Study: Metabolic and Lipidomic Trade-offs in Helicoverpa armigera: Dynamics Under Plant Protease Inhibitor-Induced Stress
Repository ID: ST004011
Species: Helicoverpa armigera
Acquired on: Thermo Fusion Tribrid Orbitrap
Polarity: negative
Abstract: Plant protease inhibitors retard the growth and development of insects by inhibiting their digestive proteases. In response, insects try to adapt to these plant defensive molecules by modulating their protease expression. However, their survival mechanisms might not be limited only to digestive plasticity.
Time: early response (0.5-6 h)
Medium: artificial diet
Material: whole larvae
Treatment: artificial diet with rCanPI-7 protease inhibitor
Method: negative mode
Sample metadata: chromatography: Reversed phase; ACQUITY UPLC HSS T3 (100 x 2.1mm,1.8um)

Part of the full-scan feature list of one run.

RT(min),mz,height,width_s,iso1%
6.10,747.424,2.1e4,11,55
6.10,711.448,2.0e4,11,67
6.10,511.346,1.9e4,11,-
6.10,534.317,1.8e4,14,-
6.10,519.311,1.3e4,14,-
6.10,670.293,9.7e3,16,-
6.10,774.443,9.1e3,9,-
6.13,757.453,5.7e4,11,52
6.13,490.330,3.2e4,12,25
6.13,494.325,1.8e4,16,-
6.13,367.264,1.7e4,14,-
6.13,602.305,1.1e4,17,-
6.16,340.285,1.2e4,12,-
6.16,370.886,9.6e3,70,-
6.19,402.301,4.1e4,14,27
6.19,701.511,3.0e4,23,-
6.19,265.950,1.4e4,70,-
6.22,577.317,1.9e4,21,35
6.22,891.525,1.3e4,10,60
6.22,569.384,1.1e4,17,53
6.25,477.304,5.4e4,29,38
6.25,719.521,3.9e4,19,57
6.25,645.305,1.3e4,14,-
6.25,492.346,1.2e4,15,-
6.25,574.848,1.2e4,40,-
6.25,723.554,1.1e4,31,45
6.25,506.861,1.1e4,51,-
6.25,637.432,1.0e4,17,-
6.28,408.161,2.6e4,38,-
6.28,369.301,1.7e4,12,-
6.28,507.875,1.4e4,193,-
6.28,528.852,9.8e3,47,-
6.28,890.514,9.4e3,7,-
6.30,380.317,5.8e4,14,25
6.30,565.374,2.5e4,14,31
6.30,599.395,2.2e4,14,33
6.30,380.166,1.6e4,33,-
6.30,889.510,9.7e3,12,-
6.33,438.874,1.1e4,65,-
6.36,238.931,5.0e4,109,-
6.36,643.264,3.2e4,12,23
6.36,333.938,2.0e4,76,-
6.36,434.862,1.6e4,51,-
6.36,734.829,1.3e4,49,-
6.36,496.949,1.2e4,45,-
6.36,564.936,1.0e4,44,-
6.39,551.329,8.8e4,12,29
6.39,675.335,6.7e4,14,49
6.39,515.352,2.5e4,10,23
6.39,296.890,2.0e4,52,-
6.39,531.883,9.2e3,47,-
6.42,364.877,1.6e4,51,-
6.42,784.828,1.2e4,35,-
6.42,642.836,1.0e4,38,-
6.45,469.912,3.0e4,63,-
6.45,436.877,2.9e4,67,-
6.45,368.889,2.5e4,72,-
6.45,458.868,2.1e4,76,-
6.45,502.849,1.9e4,49,-
6.45,1009.589,1.3e4,16,68
6.45,567.260,1.3e4,12,-
6.45,644.851,1.1e4,44,-
6.45,360.974,1.0e4,49,-
6.48,635.416,3.3e4,12,38
6.48,859.553,3.1e4,37,-
6.48,500.852,2.8e4,47,-
6.48,640.839,2.5e4,42,-
6.48,475.338,2.5e4,12,26
6.48,401.925,2.5e4,69,-
6.48,850.818,1.7e4,30,-
6.48,483.278,1.5e4,10,-
6.48,638.824,1.4e4,53,-
6.48,415.285,1.2e4,14,-
6.48,634.890,1.2e4,42,-
6.48,527.871,1.1e4,49,-
6.48,298.887,1.1e4,72,-
6.51,428.317,5.4e4,14,32
6.51,604.871,4.5e4,180,-
6.51,504.864,3.4e4,63,-
6.51,589.901,3.2e4,164,-
6.51,636.827,2.4e4,49,-
6.51,587.360,1.6e4,14,42
6.51,443.897,1.1e4,74,-
6.51,381.279,9.3e3,10,-
6.53,572.852,3.1e4,47,-
6.53,432.865,2.4e4,49,-
6.53,526.855,1.8e4,74,-
6.53,771.500,1.1e4,41,-
6.53,459.884,1.1e4,58,-
6.53,391.896,9.0e3,44,-
6.56,376.903,3.6e4,103,-
6.56,708.826,1.8e4,33,-
6.56,366.874,1.3e4,45,-
6.56,595.858,1.2e4,16,-
6.59,792.860,3.9e4,40,-
6.59,368.317,3.5e4,14,25
6.59,308.916,3.0e4,111,-
6.59,594.843,1.8e4,65,-
6.59,619.421,1.8e4,21,55
6.59,874.545,1.5e4,21,57
